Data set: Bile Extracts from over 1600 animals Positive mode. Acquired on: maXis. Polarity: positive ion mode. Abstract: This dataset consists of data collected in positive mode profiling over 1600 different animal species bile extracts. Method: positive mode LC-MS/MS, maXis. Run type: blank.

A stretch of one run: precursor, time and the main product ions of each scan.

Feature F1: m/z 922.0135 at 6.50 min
146.991=34
184.074=33
221.938=26
245.078=31
301.140=499
302.147=103
454.917=34
542.491=31
922.011=999

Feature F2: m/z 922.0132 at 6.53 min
245.072=38
284.912=36
301.140=696
302.058=37
302.144=138
506.417=35
644.003=35
677.976=60
748.459=37
783.549=49
922.017=999

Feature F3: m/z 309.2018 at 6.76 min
111.038=271
139.066=312
221.116=403
221.157=999
236.889=312

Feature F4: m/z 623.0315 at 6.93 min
186.965=38
247.927=50
269.930=60
274.935=38
287.942=60
289.940=79
290.932=38
291.937=42
309.962=36
329.949=36
331.954=127
333.951=51
351.959=114
352.943=51
353.946=37
391.963=36
393.969=278
395.976=42
413.978=200
415.970=138
455.932=45
455.995=188
457.002=42
457.955=65
457.983=92
475.991=208
476.999=49
477.992=412
478.992=79
493.999=46
496.003=43
539.883=45
540.006=999
541.003=138
558.017=372
623.033=851

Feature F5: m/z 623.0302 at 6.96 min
125.989=63
204.973=54
206.970=41
245.934=50
248.983=43
269.937=62
274.936=43
287.946=75
289.942=102
289.996=53
290.929=67
292.920=54
329.946=50
331.953=96
333.948=69
351.958=106
352.956=50
353.950=85
371.970=39
373.959=42
391.975=39
393.968=299
413.976=188
415.974=190
455.985=221
456.986=41
457.985=74
475.995=303
477.992=394
478.991=66
493.990=39
540.006=976
541.010=129
558.019=373
559.004=44
623.032=999

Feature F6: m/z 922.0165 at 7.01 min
146.979=106
162.965=45
256.218=59
301.102=98
301.136=178
303.156=43
326.001=58
367.147=47
401.159=45
600.496=44
666.467=64
666.527=64
723.512=55
724.485=69
725.574=98
782.570=59
789.550=47
789.997=61
922.016=999

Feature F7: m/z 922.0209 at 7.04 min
146.979=124
226.952=84
301.145=191
303.219=39
467.234=45
542.480=37
577.512=38
594.266=39
650.108=38
666.477=62
725.398=41
725.559=42
781.551=41
782.594=41
783.582=42
857.603=37
922.014=999

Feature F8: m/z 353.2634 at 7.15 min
121.077=32
124.999=147
184.025=54
184.072=999
185.075=68
223.042=50
264.269=577
265.270=89
353.264=128

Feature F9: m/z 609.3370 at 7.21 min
180.959=62
184.039=81
184.080=55
200.955=62
301.135=83
377.178=55
607.316=69
609.344=999

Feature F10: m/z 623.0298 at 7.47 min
125.991=87
204.970=44
248.981=59
267.941=65
269.935=55
287.944=92
289.941=108
291.932=74
292.918=55
309.949=56
331.955=183
333.942=74
349.961=46
351.956=112
352.944=49
353.955=87
373.961=56
393.970=272
395.964=78
411.977=52
413.971=205
415.973=131
416.962=63
455.989=273
457.978=84
475.993=292
476.995=44
477.987=417
478.986=44
495.994=45
540.004=964
540.978=66
541.012=88
558.016=344
559.020=46
623.032=999

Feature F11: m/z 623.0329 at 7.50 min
125.993=61
204.975=41
245.934=78
247.931=68
248.976=57
269.937=74
274.926=43
288.927=41
289.945=81
290.932=47
291.937=82
292.921=39
309.947=39
311.952=40
331.954=149
333.947=49
351.962=108
352.943=75
353.954=56
373.965=47
393.973=224
411.981=52
413.978=196
415.972=146
455.987=278
456.996=42
457.988=79
475.994=251
477.883=44
477.990=419
478.980=59
540.006=999
541.007=125
558.020=379
559.011=46
623.033=764

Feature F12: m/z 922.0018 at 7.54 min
146.979=603
184.078=409
301.210=341
324.993=321
437.154=281
485.317=278
503.040=274
577.524=488
578.524=293
580.963=365
600.474=305
723.482=512
724.503=286
725.533=305
728.561=313
782.566=999
783.575=678
784.591=329
789.917=281
789.993=536
832.587=286
